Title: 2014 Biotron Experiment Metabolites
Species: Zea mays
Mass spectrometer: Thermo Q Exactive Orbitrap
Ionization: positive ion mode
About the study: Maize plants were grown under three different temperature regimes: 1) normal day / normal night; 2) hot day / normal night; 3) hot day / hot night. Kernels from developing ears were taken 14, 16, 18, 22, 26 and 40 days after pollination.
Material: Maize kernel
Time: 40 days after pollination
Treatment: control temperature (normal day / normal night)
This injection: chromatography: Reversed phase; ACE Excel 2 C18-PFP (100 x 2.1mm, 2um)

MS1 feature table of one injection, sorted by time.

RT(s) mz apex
237 174.985 8.8e4
238 126.055 8.3e4
239 70.013 2.9e5
239 81.521 1.7e5
244 70.013 3.0e5
245 126.055 8.4e4
248 127.076 9.0e4
249 307.083 3.3e5
249 140.996 1.1e5
250 256.908 1.8e5
250 154.942 8.7e4
251 126.055 7.1e4
253 81.521 1.3e5
254 70.013 2.5e5
255 126.055 8.1e4
255 307.585 7.4e4
256 81.521 1.5e5
257 154.993 1.5e5
258 157.974 1.9e5
258 88.526 1.2e5
258 126.055 7.3e4
258 81.521 1.7e5
259 70.013 2.7e5
261 161.970 4.9e5
261 154.993 1.8e5
262 126.055 7.7e4
263 126.990 1.2e5
263 70.013 2.7e5
264 70.013 2.4e5
264 145.955 8.2e4
265 126.055 7.5e4
266 125.003 3.5e5
267 126.055 7.7e4
270 70.013 2.7e5
270 81.521 1.4e5
271 155.047 1.5e5
272 166.555 1.2e5
272 126.055 8.6e4
272 275.110 5.4e5
272 154.993 1.7e5
272 228.914 1.0e5
274 70.013 2.6e5
275 81.521 1.5e5
276 88.526 1.1e5
276 100.033 1.1e5
278 70.013 2.8e5
279 81.521 1.4e5
280 81.521 1.5e5
280 144.992 8.8e4
280 146.958 7.5e4
281 135.957 8.6e4
281 216.920 1.0e5
281 160.973 9.7e4
281 232.928 8.5e4
281 126.055 7.8e4
281 204.928 7.6e4
281 154.993 1.9e5
284 152.998 3.1e5
285 126.055 7.5e4
286 81.521 1.5e5
286 70.013 2.6e5
286 143.959 2.0e5
288 126.055 6.9e4
290 126.055 7.4e4
291 105.004 4.4e5
291 134.958 2.0e5
291 81.521 1.4e5
292 100.033 1.1e5
292 126.055 6.9e4
292 146.938 1.7e5
292 231.934 1.3e5
292 123.014 1.1e5
292 118.962 2.7e5
292 106.964 1.5e5
292 184.970 9.4e4
292 196.933 8.2e4
293 170.958 1.4e5
293 163.003 7.9e4
293 98.956 8.1e4
294 164.948 6.7e5
294 81.521 1.4e5
295 90.513 9.7e4
295 144.961 1.0e6
295 126.055 7.4e4
295 88.526 1.1e5
295 212.946 7.7e4
296 70.013 2.4e5
296 133.950 9.3e4
299 126.055 6.8e4
299 70.013 2.5e5
303 81.521 1.2e5
304 194.944 2.5e5
304 147.990 7.8e4
304 126.055 7.5e4
304 176.981 3.8e5
304 151.009 9.4e4
306 99.004 8.6e5
306 114.972 3.7e5
306 126.055 6.9e4
306 81.521 1.5e5
